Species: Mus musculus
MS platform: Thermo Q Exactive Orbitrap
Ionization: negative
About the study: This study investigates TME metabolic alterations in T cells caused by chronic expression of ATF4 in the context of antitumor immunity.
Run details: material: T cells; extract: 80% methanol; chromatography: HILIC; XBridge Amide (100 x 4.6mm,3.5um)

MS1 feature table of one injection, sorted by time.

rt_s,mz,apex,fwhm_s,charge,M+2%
800,624.9038,2.2e4,35,-,-
800,112.0152,2.1e4,118,-,-
801,116.2029,6.3e4,23,-,-
801,119.1712,2.9e4,57,-,-
801,132.0301,2.5e4,97,-,-
801,124.0515,2.0e4,21,-,-
801,199.1339,1.9e4,50,-,-
801,180.0780,1.9e4,29,-,-
801,129.2096,1.9e4,17,-,-
801,199.1702,1.9e4,19,-,-
803,442.0172,1.2e5,24,-,-
803,89.0437,3.7e4,57,-,-
803,196.0728,3.3e4,90,-,-
803,124.0040,2.3e4,28,-,-
803,184.0614,2.3e4,41,-,-
803,157.0699,1.9e4,9,-,-
803,170.0822,1.9e4,17,-,-
805,116.0682,6.6e4,22,-,-
805,257.1141,3.3e4,121,-,-
805,138.0562,2.0e4,21,-,-
805,155.0713,1.9e4,21,-,-
807,130.0824,1.9e5,36,-,-
807,178.9727,1.2e5,114,-,-
807,193.0717,4.2e4,203,-,-
807,156.9976,3.5e4,24,-,-
807,265.0747,2.0e4,29,-,-
807,134.0538,2.0e4,10,-,-
807,349.0542,1.8e4,16,-,-
808,633.1290,1.1e5,17,1,-
810,89.1134,1.3e5,10,-,-
810,306.0664,5.1e4,19,2,-
810,649.1029,4.5e4,17,-,-
810,181.0619,2.9e4,177,-,-
810,163.0149,2.2e4,55,-,-
810,671.0843,2.0e4,16,-,-
812,89.1125,2.5e5,5,-,-
812,88.9361,2.2e5,7,-,-
812,129.9309,1.4e5,5,-,-
812,115.9398,4.8e4,38,-,-
812,205.0726,2.6e4,115,-,-
812,118.8983,2.4e4,17,-,-
812,124.0499,2.3e4,67,-,-
812,267.2328,2.2e4,109,-,-
812,190.0357,2.0e4,12,-,-
814,115.0037,6.1e4,80,-,-
814,134.0175,5.7e4,54,-,-
814,157.1234,5.5e4,196,-,-
814,174.0125,2.0e4,33,-,-
814,300.9500,1.7e4,12,-,-
815,78.9592,3.2e5,17,-,-
815,129.0193,1.8e5,12,-,-
815,282.4731,1.1e5,16,-,-
815,111.0087,9.0e4,23,-,-
815,465.9824,2.5e4,21,-,-
815,94.0298,1.9e4,49,-,-
815,201.0880,1.8e4,56,-,-
815,140.9983,1.7e4,28,-,-
817,251.9615,4.0e5,17,-,-
817,564.9529,2.4e5,14,1,-
817,130.1267,8.3e4,45,-,-
817,282.9704,7.0e4,14,-,-
817,252.9601,4.9e4,21,-,-
817,493.9457,4.1e4,14,-,-
817,192.0877,2.7e4,122,-,-
817,232.0826,2.6e4,24,-,-
817,602.9086,2.5e4,16,-,-
817,132.0382,1.8e4,10,-,-
817,129.0308,1.8e4,54,-,-
819,89.0471,1.3e5,43,-,-
819,520.9166,1.2e5,33,-,-
819,613.1439,7.2e4,19,-,-
819,145.0618,4.5e4,354,-,-
819,116.1052,3.2e4,64,-,-
819,299.9554,2.6e4,9,-,-
819,655.1098,2.4e4,14,-,-
819,189.0669,2.1e4,117,-,-
819,180.0415,1.8e4,21,-,-
819,157.0699,1.7e4,43,-,-
821,173.0091,2.7e5,92,-,-
821,147.0299,1.1e5,279,-,-
821,130.1281,7.1e4,19,-,-
821,91.0313,3.5e4,36,-,-
821,178.0509,2.6e4,137,-,-
821,138.0305,2.2e4,41,-,-
821,174.9470,2.1e4,56,-,-
822,130.0824,2.0e5,57,-,-
822,116.0675,7.5e4,69,-,-
822,85.0298,3.7e4,75,-,-
822,119.0305,3.3e4,118,-,-
822,126.0197,3.2e4,83,-,-
822,158.0612,2.6e4,38,-,-
822,131.0599,2.2e4,74,-,-
824,149.0245,2.8e4,78,-,-
824,195.0773,2.2e4,40,-,-
824,295.1400,1.8e4,28,-,-
824,144.0414,1.7e4,141,-,-
826,78.9592,2.3e5,9,-,-
826,89.0018,1.2e5,9,-,-
826,88.9373,9.2e4,12,-,-
826,158.9118,2.3e4,81,-,-
827,89.0218,2.6e5,28,-,-
827,99.0200,5.2e4,471,-,-
827,99.0087,3.4e4,288,-,-
827,140.9722,2.8e4,42,-,-
827,279.2328,1.6e4,14,-,-
829,240.4848,1.1e5,16,-,-
829,563.9691,6.2e4,12,-,-
829,282.4790,5.1e4,10,-,-
829,541.9142,2.1e4,30,-,-
831,503.9588,1.0e5,14,-,-
831,141.0115,6.3e4,59,-,-
831,116.0682,6.0e4,17,-,-
831,89.0348,5.9e4,9,-,-
831,146.0458,5.7e4,397,-,-
831,251.4695,5.3e4,14,-,-
831,156.9977,3.8e4,17,-,-
831,160.0404,2.9e4,151,-,-
831,403.0145,2.5e4,33,-,-
831,198.1497,1.6e4,19,-,-
831,211.0723,1.6e4,28,-,-
833,260.1121,2.2e4,54,-,-
833,82.0301,1.8e4,30,-,-
834,91.0555,1.8e4,30,-,-
836,88.9373,1.3e5,9,-,-
836,89.1135,1.3e5,9,-,-
836,129.9330,8.0e4,14,-,-
836,131.0542,2.9e4,79,-,-
836,115.9417,2.9e4,24,-,-
836,130.9572,2.8e4,71,-,-
836,303.4584,1.7e4,16,-,-
836,75.0282,1.7e4,43,-,-
836,543.9442,1.6e4,7,-,-
838,89.1127,2.7e5,17,-,-
838,130.2430,1.7e5,30,-,-
838,126.9050,8.4e4,456,-,-
838,243.0620,3.8e4,259,-,-
838,88.8490,3.2e4,40,-,-
838,119.1712,3.0e4,28,-,-
838,128.0315,2.6e4,62,-,-
838,206.0821,2.4e4,158,-,-
838,128.1875,2.3e4,24,-,-
838,170.0571,2.1e4,21,-,-
838,207.0508,1.9e4,78,-,-
840,130.0828,1.9e5,33,-,-
840,116.0682,7.2e4,10,-,-
840,225.0879,4.1e4,165,-,-
840,89.0434,3.0e4,16,-,-
840,119.0390,2.9e4,24,-,-
840,190.0508,2.4e4,88,-,-
840,232.9787,2.4e4,21,-,-
840,90.0189,2.1e4,19,-,-
840,123.9021,1.8e4,10,-,-
840,265.0748,1.6e4,19,-,-
841,129.9309,8.9e4,9,-,-
841,282.2519,1.9e4,17,-,-
843,112.9992,6.3e4,532,-,-
843,260.9754,1.6e4,19,-,-
845,175.0613,1.9e4,23,-,-
845,129.0922,1.8e4,35,-,-
845,164.0788,1.6e4,16,-,-
847,171.0775,2.9e4,131,-,-
847,89.0436,2.5e4,7,-,-
848,402.0111,2.5e5,14,-,-
848,442.0172,2.3e5,16,-,-
848,543.9649,5.7e4,12,-,-
848,338.9889,4.6e4,26,-,-
848,302.4823,3.4e4,38,-,-
848,135.0663,2.4e4,43,-,-
848,118.0411,2.1e4,144,-,-
850,521.9829,4.3e5,36,1,-
850,271.4725,1.8e5,14,2,-
850,519.9326,5.5e4,19,-,-
850,260.4878,4.5e4,35,-,-
850,136.8916,4.5e4,108,-,-
850,180.0414,2.0e4,28,-,-
850,138.0307,1.7e4,42,-,-
852,134.8946,1.1e5,238,-,-
852,141.0304,3.9e4,56,-,-
852,283.0286,2.3e4,33,-,-
852,199.1702,1.7e4,47,-,-
854,116.0673,6.6e4,21,-,-
854,126.0561,5.0e4,509,-,-
854,182.0572,1.7e4,28,-,-
855,141.0669,2.8e4,49,-,-
855,169.9917,1.9e4,14,-,-
857,213.1244,4.8e4,382,-,-
857,140.9720,2.0e4,118,-,-
859,89.0340,1.2e5,21,-,-
859,89.0026,1.1e5,30,-,-
859,130.1042,7.1e4,47,-,-
859,130.0701,4.6e4,59,-,-
859,155.0461,4.3e4,436,-,-
859,180.0666,2.8e4,149,-,-
859,116.0858,2.4e4,50,-,-
859,124.0040,2.0e4,56,-,-
859,175.0722,1.6e4,16,-,-
861,116.0772,2.8e4,109,-,-
861,170.0823,1.8e4,49,-,-
861,78.9861,1.8e4,28,-,-
861,146.1017,1.7e4,19,-,-
861,195.0774,1.7e4,52,-,-
861,132.0568,1.6e4,16,-,-
862,141.0120,4.6e4,71,-,-
864,129.0194,1.4e5,23,-,-
864,130.0971,3.7e4,61,-,-
864,181.0912,1.8e4,47,-,-
864,170.9023,1.6e4,17,-,-
866,89.0154,5.3e4,14,-,-
866,119.0394,3.4e4,63,-,-
867,272.4713,3.2e4,29,-,-
867,143.0461,3.0e4,203,-,-
867,297.2434,2.4e4,186,-,-
869,301.4831,2.4e5,17,2,-
869,61.9882,1.2e5,106,-,-
869,603.9744,5.8e4,16,-,-
869,291.9449,1.8e4,23,-,-
871,131.0349,1.9e5,80,-,-
871,559.9401,5.7e4,19,-,-
873,130.0831,1.5e5,10,-,-
873,78.9592,1.2e5,17,-,-
873,155.0826,3.8e4,161,-,-
873,60.0199,2.3e4,23,-,-
873,123.9021,1.7e4,38,-,-
873,523.9872,1.6e4,17,-,-
874,130.0825,1.6e5,28,-,-
874,139.0512,1.2e5,497,-,-
874,116.0677,6.6e4,35,-,-
874,127.0013,6.6e4,21,-,-
874,156.9976,4.9e4,21,-,-
874,173.1012,3.8e4,246,-,-
874,96.0091,3.7e4,213,-,-
874,116.1052,3.2e4,108,-,-
874,130.0982,3.2e4,26,-,-
874,581.9215,2.1e4,16,-,-
874,82.0300,2.0e4,40,-,-
874,281.9719,1.7e4,17,-,-
876,89.0472,1.4e5,23,-,-
876,130.1273,9.1e4,36,-,-
876,117.0688,3.7e4,50,-,-
876,117.0387,3.7e4,207,-,-
876,128.0402,2.9e4,49,-,-
876,260.1121,2.4e4,103,-,-
876,443.0206,2.3e4,38,-,-
876,213.1494,2.2e4,10,-,-
876,161.0356,1.7e4,19,-,-
876,141.0243,1.7e4,12,-,-
876,132.8678,1.6e4,21,-,-
878,130.0511,3.6e5,83,-,-
878,94.0298,2.0e4,24,-,-
878,156.0302,1.9e4,63,-,-
878,209.9340,1.6e4,17,-,-
880,129.0193,1.2e5,19,1,-
880,130.1044,5.0e4,33,-,-
880,388.9444,3.4e4,21,-,-
880,180.0780,1.9e4,52,-,-
880,293.4857,1.6e4,16,-,-
880,116.0855,1.6e4,37,-,-
881,89.0339,8.9e4,14,-,-
881,170.0570,1.9e4,16,-,-
881,147.0200,1.9e4,24,-,-
881,129.0310,1.7e4,31,-,-
881,135.0504,1.6e4,9,-,-
883,138.0304,1.7e4,14,-,-
887,89.0436,3.6e4,10,-,-
887,77.0156,3.2e4,145,-,-
888,128.0401,3.0e4,9,-,-
888,129.0607,2.4e4,42,-,-
890,130.0511,2.7e5,9,-,-
890,89.0017,1.3e5,21,-,-
890,130.0468,7.7e4,44,-,-
890,267.2325,2.6e4,21,-,-
890,91.0555,1.9e4,80,-,-
890,282.2518,1.9e4,35,-,-
890,254.8844,1.6e4,24,-,-
892,130.0823,1.7e5,31,-,-
892,155.0712,2.2e4,24,-,-
894,89.0435,2.5e4,28,-,-
895,89.0143,4.5e4,10,-,-
895,164.0791,1.9e4,63,-,-
895,195.1137,1.9e4,120,-,-
895,124.0032,1.8e4,28,-,-
897,130.0511,3.1e5,12,-,-
897,89.1127,2.3e5,19,-,-
897,130.2427,1.3e5,21,-,-
897,89.0339,6.1e4,33,-,-
897,228.1240,3.4e4,35,-,-
897,131.0764,2.1e4,59,-,-
897,306.0764,1.6e4,31,-,-
899,89.0025,1.3e5,10,-,-
899,129.0193,1.0e5,14,-,-
899,112.0233,3.6e4,21,-,-
899,156.9976,3.5e4,26,-,-
899,142.0872,3.1e4,236,-,-
899,141.0305,3.1e4,59,-,-
899,100.0402,2.2e4,286,-,-
899,119.1710,2.1e4,42,-,-
899,138.0305,1.9e4,68,-,-
899,254.2206,1.6e4,30,-,-
899,131.2287,1.6e4,14,-,-
901,116.0675,7.5e4,54,-,-
901,116.0384,2.5e4,54,-,-
902,89.0152,6.5e4,40,-,-
902,170.0822,1.9e4,42,-,-
902,170.9021,1.7e4,49,-,-
902,129.0922,1.7e4,42,-,-
902,129.2095,1.7e4,23,-,-
904,131.0349,1.8e5,10,-,-
904,154.9283,2.8e4,80,-,-
904,213.0879,2.0e4,61,-,-
904,190.1085,1.7e4,38,-,-
906,89.0015,1.2e5,19,-,-
908,89.0471,1.4e5,30,-,-
908,130.1268,7.9e4,21,-,-
911,89.0339,8.4e4,16,-,-
911,243.0984,2.6e4,174,-,-
911,129.0508,2.4e4,21,-,-
911,199.1704,1.7e4,44,-,-
913,173.0931,2.4e4,399,-,-
913,128.0315,2.4e4,21,-,-
915,130.0511,3.2e5,7,-,-
915,89.1125,2.0e5,7,-,-
915,130.0833,1.7e5,23,-,-
915,140.0119,1.0e5,75,-,-
915,199.1339,2.0e4,234,-,-
915,232.0823,1.8e4,16,-,-
916,168.0431,6.0e4,84,-,-
916,141.0112,3.6e4,90,-,-
916,224.1039,3.6e4,117,-,-
916,135.0662,2.0e4,45,-,-
918,131.0349,2.0e5,12,1,-
918,156.9976,4.0e4,21,-,-
918,130.0396,2.7e4,234,-,-
918,208.0726,2.1e4,70,-,-
918,176.0565,1.8e4,68,-,-
918,169.9917,1.6e4,9,-,-
920,154.0275,1.3e5,71,-,-
920,356.1035,3.4e4,37,-,-
920,89.0432,2.7e4,43,-,-
921,120.0383,1.8e5,42,-,-
921,130.0953,5.8e4,45,-,-
921,119.0305,2.9e4,35,-,-
923,164.0354,3.7e4,172,-,-
923,167.0461,3.2e4,47,-,-
923,128.0401,3.0e4,16,-,-
923,113.0608,2.9e4,151,-,-
923,179.0825,2.6e4,101,-,-
923,279.2327,1.7e4,16,-,-
923,180.0376,1.6e4,23,-,-
925,89.0472,1.3e5,43,-,-
925,130.1272,7.9e4,52,-,-
925,211.1087,3.4e4,141,-,-
925,265.0746,1.8e4,66,-,-
925,181.0911,1.7e4,52,-,-
925,129.0327,1.6e4,16,-,-
925,360.9322,1.6e4,17,-,-
927,88.9370,1.4e5,10,-,-
927,89.1135,1.2e5,14,-,-
927,129.9326,7.6e4,12,-,-
927,130.2443,7.0e4,14,-,-
927,115.9413,2.7e4,10,-,-
928,120.0383,1.5e5,14,-,-
928,281.4801,2.0e4,16,-,-
928,124.0034,1.9e4,21,-,-
930,89.0184,5.2e4,40,-,-
930,130.0979,2.7e4,24,-,-
930,184.0381,2.5e4,143,-,-
930,152.0646,2.4e4,137,-,-
930,130.1088,1.6e4,14,-,-
932,130.1052,4.1e4,38,-,-
932,101.0606,2.9e4,56,-,-
932,166.0509,1.7e4,52,-,-
934,227.1400,6.7e4,386,-,-
935,119.0394,3.3e4,23,-,-
935,141.0305,3.3e4,57,-,-
935,131.0763,2.8e4,90,-,-
935,240.1352,2.7e4,132,-,-
935,143.0826,2.6e4,246,-,-
935,201.1130,1.9e4,17,-,-
935,148.0646,1.6e4,9,-,-
935,135.0504,1.6e4,21,-,-
937,140.0353,4.2e4,479,-,-
937,116.1062,2.1e4,21,-,-
937,135.0662,1.7e4,30,-,-
937,184.9855,1.6e4,35,-,-
939,130.2428,1.2e5,12,-,-
939,130.0973,3.1e4,47,-,-
939,115.0765,2.4e4,141,-,-
939,128.0315,2.2e4,43,-,-
939,200.1291,2.1e4,94,-,-
939,157.0699,1.7e4,89,-,-
939,242.2205,1.6e4,45,-,-
941,130.0511,3.2e5,30,-,-
941,89.0165,4.8e4,16,-,-
941,156.0302,1.9e4,23,-,-
941,295.1398,1.8e4,113,-,-
941,132.9541,1.7e4,12,-,-
941,279.2327,1.6e4,7,-,-
942,110.8989,1.9e4,97,-,-
944,131.0349,2.0e5,47,-,-
944,77.0156,3.4e4,78,-,-
